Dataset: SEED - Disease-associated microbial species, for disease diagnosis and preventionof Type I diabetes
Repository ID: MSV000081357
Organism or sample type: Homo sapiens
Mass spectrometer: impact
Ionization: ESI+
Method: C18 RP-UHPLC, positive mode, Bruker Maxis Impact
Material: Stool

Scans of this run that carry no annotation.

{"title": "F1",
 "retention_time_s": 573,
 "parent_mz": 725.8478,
 "mzs": [117.092,175.136,351.231,380.254,389.256,409.273,409.780,438.296,438.797,447.299,467.317,467.820,496.339,496.841,505.344,525.362,525.863,554.383,563.384,621.429,679.473,725.847],
 "intensities": [37,33,33,43,51,54,32,65,35,65,75,32,57,42,63,46,32,29,43,40,56,999]}

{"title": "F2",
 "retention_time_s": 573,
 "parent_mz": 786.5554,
 "mzs": [117.092,157.106,157.124,175.135,186.127,215.148,233.177,331.216,389.257,447.302,448.303,505.343,506.349,563.386,621.429,622.436,679.473,680.472,737.515,783.608,784.604,786.556],
 "intensities": [26,20,11,22,24,11,19,12,33,30,9,28,12,27,28,12,19,9,18,43,23,999]}

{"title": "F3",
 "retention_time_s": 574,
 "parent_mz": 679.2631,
 "mzs": [158.969,195.141,196.144,226.957,337.110,338.113,365.142,366.147,676.478,677.483],
 "intensities": [26,92,28,22,391,121,999,245,50,161]}

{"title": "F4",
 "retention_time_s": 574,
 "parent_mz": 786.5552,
 "mzs": [117.093,157.106,157.123,175.135,186.127,215.148,233.178,331.217,389.256,447.301,448.304,505.342,506.346,563.387,621.427,622.433,679.472,737.514,738.517,783.609,784.609,786.555],
 "intensities": [25,16,10,23,15,9,12,12,32,33,9,29,10,30,26,12,21,16,9,19,14,999]}

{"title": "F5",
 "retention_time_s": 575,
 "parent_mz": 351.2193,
 "mzs": [90.979,333.214,349.201,351.220],
 "intensities": [76,104,378,999]}

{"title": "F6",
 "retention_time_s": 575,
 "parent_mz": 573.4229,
 "mzs": [261.115,315.162,317.177,318.180,319.189,337.111,365.143,571.405,571.462,573.422],
 "intensities": [27,33,999,198,26,56,25,52,36,306]}

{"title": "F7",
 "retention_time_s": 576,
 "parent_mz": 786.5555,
 "mzs": [117.093,157.106,157.123,175.135,186.127,215.149,233.178,313.204,331.217,389.257,447.300,505.344,506.349,563.387,564.389,621.427,622.430,679.470,680.476,737.515,783.610,786.556],
 "intensities": [26,9,8,18,12,10,11,9,10,26,34,31,8,31,9,25,9,17,8,14,9,999]}

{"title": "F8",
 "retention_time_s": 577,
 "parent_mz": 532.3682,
 "mzs": [90.978,261.148,262.153,275.165,314.206,447.299,467.822,529.380,530.389,532.370],
 "intensities": [28,104,28,154,27,77,42,56,28,999]}

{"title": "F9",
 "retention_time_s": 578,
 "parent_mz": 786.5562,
 "mzs": [117.092,157.106,157.123,175.136,186.127,215.150,233.178,331.216,389.258,447.300,448.304,505.342,506.345,563.385,564.391,621.429,622.434,679.474,680.475,737.515,783.610,786.556],
 "intensities": [20,11,7,15,17,7,10,8,23,27,7,24,8,22,8,23,8,19,7,15,8,999]}

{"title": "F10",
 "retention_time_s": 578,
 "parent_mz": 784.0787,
 "mzs": [117.093,157.107,157.125,175.136,186.128,215.148,233.179,313.204,331.216,389.258,390.263,447.301,448.305,505.345,506.347,563.386,564.390,621.429,622.432,679.472,737.517,738.522],
 "intensities": [741,354,250,557,454,198,357,244,215,703,166,999,202,837,268,650,263,780,265,657,445,172]}

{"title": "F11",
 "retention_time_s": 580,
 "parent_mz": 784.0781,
 "mzs": [99.082,117.093,157.107,157.122,175.135,186.127,215.150,233.179,313.205,331.217,389.258,447.301,505.345,506.346,563.387,564.387,621.432,622.434,679.472,680.474,737.517,738.519],
 "intensities": [234,757,463,312,607,604,271,415,265,205,766,999,943,244,836,226,663,295,719,220,517,235]}

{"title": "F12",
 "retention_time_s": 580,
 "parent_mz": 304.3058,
 "mzs": [303.143,304.306],
 "intensities": [49,999]}

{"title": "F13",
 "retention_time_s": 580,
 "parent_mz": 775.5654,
 "mzs": [115.077,117.094,157.123,175.135,186.128,233.180,313.202,331.213,389.258,447.301,505.343,506.349,563.387,564.393,621.428,679.473,737.520,771.531,772.034,772.535,773.033,773.537],
 "intensities": [135,334,165,313,168,236,164,146,330,382,324,133,360,164,294,246,233,349,999,714,359,517]}

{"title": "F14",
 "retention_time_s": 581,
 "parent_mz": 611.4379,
 "mzs": [81.034,115.112,135.002,158.966,173.156,226.954,267.160,283.270,307.320,405.360,423.370,424.372,425.375,607.917,608.171,608.434,608.482,608.678,608.932,609.444,609.481,611.436],
 "intensities": [9,20,11,8,27,9,11,9,9,9,159,79,11,15,20,18,11,16,13,19,15,999]}

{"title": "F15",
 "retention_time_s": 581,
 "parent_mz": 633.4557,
 "mzs": [90.978,158.967,195.143,211.097,212.100,226.956,283.268,309.286,365.144,445.353,446.355,463.346,496.335,575.420,630.456,630.570,631.438,633.458],
 "intensities": [16,62,15,216,60,166,49,23,17,47,29,14,16,15,48,23,136,999]}

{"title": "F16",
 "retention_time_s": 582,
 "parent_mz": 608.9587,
 "mzs": [115.114,117.093,121.103,158.966,173.155,174.161,267.162,283.268,337.115,365.147,405.362,423.372,424.372,429.280,496.337,605.437,605.480,606.387,606.451,607.406],
 "intensities": [182,118,57,63,224,59,93,75,106,59,57,999,207,57,55,227,230,69,217,226]}

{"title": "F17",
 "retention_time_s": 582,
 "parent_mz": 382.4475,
 "mzs": [107.969,382.447],
 "intensities": [65,999]}

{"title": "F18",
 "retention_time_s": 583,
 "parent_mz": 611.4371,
 "mzs": [115.114,158.965,173.157,231.202,267.163,283.269,307.314,423.368,424.373,429.294,608.187,608.486,608.544,608.670,609.435,611.436],
 "intensities": [7,7,16,6,7,6,10,19,10,5,7,10,5,6,10,999]}

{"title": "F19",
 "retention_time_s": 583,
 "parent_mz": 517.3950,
 "mzs": [90.978,158.966,184.892,233.119,234.123,235.132,251.133,252.876,337.112,515.383,517.391],
 "intensities": [35,71,59,999,134,186,50,30,30,54,397]}

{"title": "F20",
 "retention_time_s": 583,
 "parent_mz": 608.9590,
 "mzs": [115.113,117.093,129.989,135.001,158.967,173.156,226.956,231.197,267.153,289.243,321.174,337.109,349.205,365.142,369.264,424.367,438.294,487.334,605.457,606.455,607.406],
 "intensities": [304,225,188,170,264,999,156,159,165,130,233,144,179,203,171,144,130,141,557,451,237]}

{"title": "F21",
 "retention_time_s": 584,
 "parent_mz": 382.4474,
 "mzs": [177.051,382.448],
 "intensities": [41,999]}

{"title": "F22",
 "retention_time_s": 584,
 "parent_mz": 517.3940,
 "mzs": [158.965,184.893,233.118,234.123,235.131,251.132,261.148,515.370,517.396],
 "intensities": [28,21,999,89,95,24,22,27,366]}

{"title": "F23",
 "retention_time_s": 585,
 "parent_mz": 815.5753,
 "mzs": [99.082,117.093,157.107,175.136,186.128,233.179,389.256,447.299,448.304,505.347,506.347,563.385,564.389,621.429,679.473,680.484,737.520,786.560,795.561,812.575,813.579,815.577],
 "intensities": [11,18,11,22,25,12,21,29,10,27,9,23,10,24,21,13,14,16,11,9,12,999]}

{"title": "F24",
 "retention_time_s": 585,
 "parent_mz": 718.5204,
 "mzs": [117.092,252.270,264.273,380.253,389.258,409.274,438.298,438.801,447.301,467.318,496.341,505.341,518.505,525.363,525.862,554.378,563.387,621.429,679.470,715.485,715.538,716.501],
 "intensities": [351,357,999,265,381,647,599,291,531,502,528,379,299,409,280,321,296,292,359,440,554,297]}

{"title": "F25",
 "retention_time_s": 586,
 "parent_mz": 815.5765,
 "mzs": [117.092,157.105,157.124,175.136,186.126,215.148,233.178,313.204,331.215,389.257,447.300,448.305,505.344,506.352,563.387,564.388,621.430,679.471,680.478,737.514,795.560,815.577],
 "intensities": [29,15,10,23,17,10,14,10,10,27,37,12,26,10,37,10,25,27,13,16,15,999]}

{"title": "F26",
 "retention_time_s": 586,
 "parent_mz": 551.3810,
 "mzs": [142.941,158.970,216.927,265.145,331.208,337.113,338.109,389.261,409.780,447.302,548.409,549.373,549.418,549.491,549.871,551.381],
 "intensities": [82,25,21,27,23,24,26,18,22,23,86,51,101,25,19,999]}

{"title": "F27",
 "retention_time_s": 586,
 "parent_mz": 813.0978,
 "mzs": [117.092,157.106,157.124,175.136,186.127,215.149,233.177,331.212,389.258,447.300,448.303,505.342,506.345,563.384,564.388,621.430,622.430,679.470,680.479,737.512,738.524,795.559],
 "intensities": [728,437,341,601,515,200,448,292,719,959,238,999,256,825,313,769,251,681,276,539,285,407]}

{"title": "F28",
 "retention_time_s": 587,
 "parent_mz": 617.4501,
 "mzs": [133.088,177.115,216.930,226.958,331.156,331.959,333.172,334.177,393.980,413.988,415.977,455.994,475.996,477.995,540.013,558.030,614.420,614.501,614.753,615.432,615.935,617.450],
 "intensities": [16,20,16,19,41,30,161,41,44,17,18,42,33,83,179,60,17,20,22,202,53,999]}

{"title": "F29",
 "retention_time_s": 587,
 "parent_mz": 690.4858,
 "mzs": [157.123,158.965,216.926,226.956,317.180,337.120,371.245,399.311,405.227,552.550,553.358,687.493,687.539,688.481,688.568,690.484],
 "intensities": [57,24,93,85,33,20,20,41,19,53,17,111,105,47,32,999]}

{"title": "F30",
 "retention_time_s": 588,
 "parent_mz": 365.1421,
 "mzs": [90.978,105.033,158.967,161.016,184.890,226.954,243.104,363.195,363.224,365.142],
 "intensities": [245,76,164,27,28,85,68,32,41,999]}

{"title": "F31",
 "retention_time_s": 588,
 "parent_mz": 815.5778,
 "mzs": [117.093,157.106,157.124,175.135,186.127,215.149,233.179,331.214,389.257,447.301,448.300,505.344,506.345,563.386,564.391,621.428,679.474,680.477,737.514,738.520,795.554,815.577],
 "intensities": [19,12,10,16,15,8,10,9,24,29,9,28,7,28,8,24,20,8,18,7,13,999]}

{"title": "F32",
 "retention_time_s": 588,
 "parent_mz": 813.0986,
 "mzs": [99.082,117.092,157.107,157.122,175.135,186.127,215.149,233.178,331.215,389.257,447.300,505.344,506.348,563.386,564.390,621.428,622.431,679.473,680.475,737.516,738.521,795.559],
 "intensities": [231,745,435,330,635,614,253,404,240,675,999,739,279,853,293,950,292,730,288,646,233,411]}

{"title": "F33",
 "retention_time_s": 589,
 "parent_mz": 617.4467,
 "mzs": [133.087,164.922,331.159,332.161,333.173,334.174,359.218,393.977,413.979,415.976,455.992,476.001,477.999,540.012,558.024,614.435,614.522,614.581,614.760,615.437,615.937,617.449],
 "intensities": [17,17,85,32,260,65,18,38,23,34,33,34,76,211,55,19,24,21,36,274,22,999]}

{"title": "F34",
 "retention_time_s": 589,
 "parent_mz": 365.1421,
 "mzs": [90.977,105.037,158.966,226.956,243.105,363.218,363.379,365.143],
 "intensities": [293,34,185,83,65,33,32,999]}

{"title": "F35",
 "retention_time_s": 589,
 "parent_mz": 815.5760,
 "mzs": [117.092,157.106,157.124,175.135,186.128,233.178,313.203,331.216,389.258,447.301,448.304,505.344,563.387,564.391,621.431,622.433,679.473,680.475,737.514,738.517,795.559,815.577],
 "intensities": [20,11,9,14,14,9,7,7,22,27,7,26,24,7,24,8,20,8,19,7,15,999]}

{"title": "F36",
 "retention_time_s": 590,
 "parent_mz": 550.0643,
 "mzs": [117.093,142.940,175.136,216.925,233.084,261.152,262.155,263.152,313.203,331.217,337.111,338.113,389.259,390.260,447.299,467.318,505.341,547.388,547.432,547.511,548.411,548.535],
 "intensities": [317,999,321,274,207,555,500,185,281,249,829,215,356,232,488,236,366,441,378,250,344,262]}

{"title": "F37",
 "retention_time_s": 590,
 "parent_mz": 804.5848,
 "mzs": [117.092,157.124,175.135,233.179,389.257,438.295,447.300,467.315,496.338,505.342,525.359,563.386,621.430,679.466,737.514,738.523,795.554,800.551,801.050,801.560,802.903,804.577],
 "intensities": [143,70,74,64,132,57,149,55,55,118,52,125,111,100,111,51,61,47,141,130,999,69]}

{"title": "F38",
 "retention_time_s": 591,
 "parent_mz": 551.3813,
 "mzs": [117.094,142.940,186.128,313.209,331.220,371.248,380.248,389.259,409.272,438.801,447.302,448.304,503.327,505.341,548.413,548.523,549.383,549.424,549.499,551.381],
 "intensities": [12,71,9,13,13,12,11,23,10,8,30,9,10,21,8,10,10,16,15,999]}

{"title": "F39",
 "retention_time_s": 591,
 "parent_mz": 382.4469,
 "mzs": [382.449],
 "intensities": [999]}

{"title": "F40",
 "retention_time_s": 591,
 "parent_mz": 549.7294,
 "mzs": [117.093,142.942,158.963,175.136,216.928,261.151,262.153,313.200,331.212,337.106,351.230,389.260,438.294,447.302,448.302,505.341,506.348,546.391,546.423,547.407],
 "intensities": [256,999,140,206,252,643,292,177,213,483,199,321,244,543,163,294,205,357,350,396]}

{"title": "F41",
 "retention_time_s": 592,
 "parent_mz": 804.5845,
 "mzs": [117.093,157.124,175.136,186.127,331.215,389.258,438.297,447.302,467.318,505.343,563.384,621.430,679.472,737.516,795.551,800.555,801.054,801.557,802.056,802.565,802.902,804.581],
 "intensities": [150,59,81,58,57,146,55,134,72,147,90,101,92,81,73,64,278,198,95,71,999,81]}

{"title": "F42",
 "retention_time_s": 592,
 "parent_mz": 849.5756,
 "mzs": [337.113,803.241,814.565,815.075,815.576,816.078,816.580,817.078,817.585,845.601,846.586],
 "intensities": [21,26,38,26,999,902,499,184,60,24,25]}

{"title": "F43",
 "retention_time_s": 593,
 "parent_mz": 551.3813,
 "mzs": [142.941,160.952,175.134,337.119,351.233,371.247,380.252,389.260,409.278,409.777,438.298,447.302,448.299,467.319,467.825,505.347,548.436,549.360,549.418,549.494,551.381],
 "intensities": [88,7,7,8,7,10,12,18,8,7,7,19,9,10,8,30,14,8,22,18,999]}

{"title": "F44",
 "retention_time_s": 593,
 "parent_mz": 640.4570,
 "mzs": [115.115,117.094,164.923,173.157,283.271,284.278,311.299,337.109,343.227,385.202,411.369,619.436,636.947,637.192,637.452,637.604,637.704,637.952,638.466,638.548,638.614,640.457],
 "intensities": [8,8,12,31,22,9,12,7,8,7,23,8,17,22,51,9,14,18,40,18,46,999]}

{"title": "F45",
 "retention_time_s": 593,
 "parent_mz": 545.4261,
 "mzs": [117.092,135.006,216.932,261.150,262.153,263.164,313.203,331.217,337.108,338.116,351.238,389.257,409.276,438.794,447.299,467.312,505.341,543.417,545.427],
 "intensities": [33,23,33,999,171,29,31,26,85,22,23,64,25,21,37,33,51,26,671]}

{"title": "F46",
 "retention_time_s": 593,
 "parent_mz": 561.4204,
 "mzs": [158.966,226.958,240.924,249.113,282.284,301.184,302.184,337.105,558.422,559.290,559.404,559.515,561.423],
 "intensities": [33,28,24,14,20,19,19,14,18,18,61,23,999]}

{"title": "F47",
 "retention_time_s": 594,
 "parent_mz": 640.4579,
 "mzs": [115.114,164.922,173.156,226.957,231.199,283.267,284.272,311.299,337.107,385.207,387.219,636.949,637.206,637.458,637.558,637.701,637.948,638.464,638.611,638.872,640.458],
 "intensities": [11,7,23,6,7,15,7,8,6,9,8,15,14,37,10,9,12,19,25,5,999]}

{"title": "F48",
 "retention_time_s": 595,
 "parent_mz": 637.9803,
 "mzs": [90.978,115.113,158.966,164.921,173.156,174.163,185.136,211.097,226.955,227.956,231.199,283.263,309.280,311.303,371.248,617.465,618.466,634.435,634.484,635.468,636.469],
 "intensities": [95,221,427,91,188,103,89,231,999,110,127,221,117,190,110,159,191,202,105,485,245]}

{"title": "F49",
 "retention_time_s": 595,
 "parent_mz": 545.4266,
 "mzs": [90.980,117.095,135.005,158.969,261.150,262.152,263.161,270.983,289.179,291.195,313.204,337.110,338.114,389.267,438.289,445.284,447.304,467.315,505.345,542.484,543.407,545.426],
 "intensities": [41,33,148,44,999,112,49,33,91,39,54,140,35,42,39,32,92,33,60,35,94,695]}

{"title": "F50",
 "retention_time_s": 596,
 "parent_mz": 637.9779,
 "mzs": [90.980,115.114,158.967,173.156,185.139,211.098,212.103,226.954,283.266,309.282,380.256,617.464,618.466,634.447,634.773,635.474,636.464],
 "intensities": [138,205,411,460,95,508,91,999,302,160,97,574,268,157,102,814,258]}

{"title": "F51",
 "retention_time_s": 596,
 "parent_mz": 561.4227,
 "mzs": [158.965,161.022,226.955,240.920,249.113,275.128,277.145,330.892,337.114,348.899,546.384,559.408,559.515,561.421],
 "intensities": [19,9,28,8,14,30,9,12,7,8,7,48,23,999]}

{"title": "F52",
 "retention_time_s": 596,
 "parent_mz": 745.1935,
 "mzs": [262.259,380.252,409.274,438.295,447.296,467.314,496.337,496.837,525.357,563.385,679.472,725.513,725.846,726.175,726.512,737.520,741.598,742.537,742.603,743.524,743.595,745.195],
 "intensities": [52,42,39,71,55,54,45,38,45,40,39,155,121,60,44,55,137,69,131,65,73,999]}

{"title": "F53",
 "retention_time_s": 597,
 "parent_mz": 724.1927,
 "mzs": [117.092,186.127,389.258,409.275,438.296,438.800,447.299,467.316,467.821,496.339,505.340,525.863,554.381,554.883,563.387,583.405,621.431,679.476,720.510,721.010,721.509,722.572],
 "intensities": [219,212,297,302,270,261,484,398,266,391,255,178,183,188,250,190,239,225,999,697,521,599]}

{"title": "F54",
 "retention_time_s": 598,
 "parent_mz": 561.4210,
 "mzs": [90.977,158.966,218.922,226.956,240.923,275.130,277.146,279.158,337.108,389.252,447.299,558.440,559.338,559.410,559.517,561.422],
 "intensities": [11,28,16,21,15,40,10,10,16,10,14,11,19,42,12,999]}

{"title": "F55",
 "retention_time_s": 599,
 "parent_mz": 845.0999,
 "mzs": [117.093,157.106,175.135,186.126,233.179,244.172,331.215,389.257,447.300,505.342,563.385,621.429,622.431,679.472,737.518,795.554,841.600,841.932,842.265,842.597,843.591,845.100],
 "intensities": [22,17,16,18,10,9,9,23,33,30,26,24,10,25,19,16,13,20,16,11,30,999]}

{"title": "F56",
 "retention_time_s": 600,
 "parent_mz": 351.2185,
 "mzs": [90.980,333.207,349.199,351.220],
 "intensities": [55,149,217,999]}

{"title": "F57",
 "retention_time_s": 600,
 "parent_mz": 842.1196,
 "mzs": [115.076,117.092,157.107,157.123,175.136,186.128,215.150,233.179,313.204,389.259,447.299,505.342,506.349,563.387,564.390,621.428,622.434,679.473,680.476,737.515,738.522,795.556],
 "intensities": [229,772,332,355,588,440,329,403,246,672,999,779,287,858,245,841,259,790,300,767,260,530]}

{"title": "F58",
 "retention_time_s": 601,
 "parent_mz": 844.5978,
 "mzs": [117.092,157.107,157.124,175.136,186.127,215.149,233.178,389.258,447.299,505.344,506.345,563.385,621.428,679.472,680.476,737.515,738.516,795.555,841.599,841.931,842.266,844.598],
 "intensities": [23,10,11,19,14,10,9,24,28,28,9,29,24,24,11,18,9,13,11,14,10,999]}

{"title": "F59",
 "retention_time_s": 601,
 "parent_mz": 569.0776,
 "mzs": [90.978,117.093,158.966,226.955,233.179,313.203,315.160,331.216,351.235,371.245,380.254,389.257,409.268,438.299,438.800,447.300,505.345,563.382,564.391,566.400,566.917,567.460],
 "intensities": [250,95,495,999,78,132,366,133,129,81,115,283,100,147,102,490,238,254,117,141,122,80]}

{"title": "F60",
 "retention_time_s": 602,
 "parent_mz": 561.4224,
 "mzs": [90.980,117.090,158.965,226.953,240.919,275.130,277.139,313.202,342.230,389.257,409.274,438.296,447.297,448.308,496.338,496.841,505.346,558.511,559.407,559.438,559.523,561.419],
 "intensities": [60,75,66,169,68,106,77,129,70,158,105,125,223,67,59,60,92,63,220,167,100,999]}

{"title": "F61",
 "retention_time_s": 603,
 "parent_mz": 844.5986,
 "mzs": [117.092,157.105,157.124,175.136,186.126,215.149,233.179,389.256,447.299,505.343,563.386,621.429,622.430,679.472,737.515,738.520,795.555,841.597,841.933,842.266,842.612,844.598],
 "intensities": [16,13,10,17,16,8,10,21,22,25,27,25,10,22,18,9,15,8,10,8,8,999]}

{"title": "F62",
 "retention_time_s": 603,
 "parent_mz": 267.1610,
 "mzs": [129.987,249.151,265.146,267.161],
 "intensities": [36,173,139,999]}

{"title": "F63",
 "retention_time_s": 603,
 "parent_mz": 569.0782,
 "mzs": [90.978,117.092,158.966,175.135,226.954,313.202,315.161,331.217,371.250,380.250,389.256,409.275,409.776,438.296,447.299,448.299,467.320,496.344,505.345,506.346,563.384,566.401],
 "intensities": [199,328,564,143,999,142,341,214,142,140,600,207,139,212,578,145,161,167,532,152,445,157]}
